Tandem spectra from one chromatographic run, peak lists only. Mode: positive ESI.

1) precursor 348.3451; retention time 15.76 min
105.070 38
109.102 160
112.077 999
113.079 56
121.105 36
124.113 120
138.092 642
139.093 47
140.107 117
152.110 94
153.116 39
154.123 52
166.124 247
320.333 57

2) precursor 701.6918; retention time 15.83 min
111.119 22
282.277 96
291.273 31
338.343 999
339.341 200
339.356 91
364.356 603
365.359 98
366.359 22

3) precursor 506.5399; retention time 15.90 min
109.102 41
111.118 33
128.145 22
156.177 36
170.193 22
239.239 29
256.265 181
257.270 34
268.302 999
269.303 189
506.532 157

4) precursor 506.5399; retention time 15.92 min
109.101 51
111.118 55
156.176 22
239.236 32
256.264 228
257.268 31
268.302 999
269.305 202
270.310 31

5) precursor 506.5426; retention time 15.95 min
102.092 35
109.103 31
111.118 45
123.117 25
170.190 21
184.208 21
212.236 23
256.265 214
257.267 45
268.300 999
269.305 218

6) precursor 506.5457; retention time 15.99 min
109.101 42
111.120 29
123.116 22
156.171 21
239.237 27
256.266 245
257.268 61
268.301 999
269.304 193

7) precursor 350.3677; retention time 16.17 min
112.077 999
113.078 46
127.102 24
140.102 61
140.110 110
154.125 194
168.144 66
182.154 66
224.201 39
238.210 29
252.239 31
282.282 354
283.285 95
312.321 47

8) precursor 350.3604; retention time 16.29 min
112.076 999
113.081 93
127.098 27
140.107 115
141.113 27
154.117 45
154.124 165
155.124 32
156.135 30
168.138 138
182.156 92
196.174 54
210.186 59
224.201 44

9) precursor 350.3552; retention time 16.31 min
109.101 36
112.076 999
113.081 88
127.100 44
140.108 126
154.124 161
168.142 63
182.158 53
196.163 20
280.260 20
309.339 20
312.318 27
312.333 51

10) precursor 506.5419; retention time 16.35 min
109.101 69
123.116 48
124.121 37
137.137 32
198.224 52
240.242 35
256.255 135
256.268 203
257.271 99
266.283 125
267.289 53
268.300 999
269.294 62
269.305 178

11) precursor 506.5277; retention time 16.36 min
102.091 48
109.103 33
111.117 114
128.149 34
137.133 43
239.235 70
256.263 462
257.266 83
266.283 83
267.286 174
268.299 999
269.303 167
270.313 43
506.534 256

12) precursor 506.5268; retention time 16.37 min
102.089 46
109.099 68
111.118 64
123.117 79
142.161 47
239.236 60
256.263 371
257.259 61
257.272 45
266.287 52
268.299 999
269.298 85
269.309 176
506.533 141

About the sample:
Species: Piper nigrum
Acquired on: Xevo G2 Q-Tof
This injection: method: positive ion mode, C18, Xevo G2 Q-TOF; extract: methanol; material: plant fruit
Study: LC-MS/MS data from 337 Medicinal Plants listed in Korean Pharmacopeia
Keywords: medicinal plants
MassIVE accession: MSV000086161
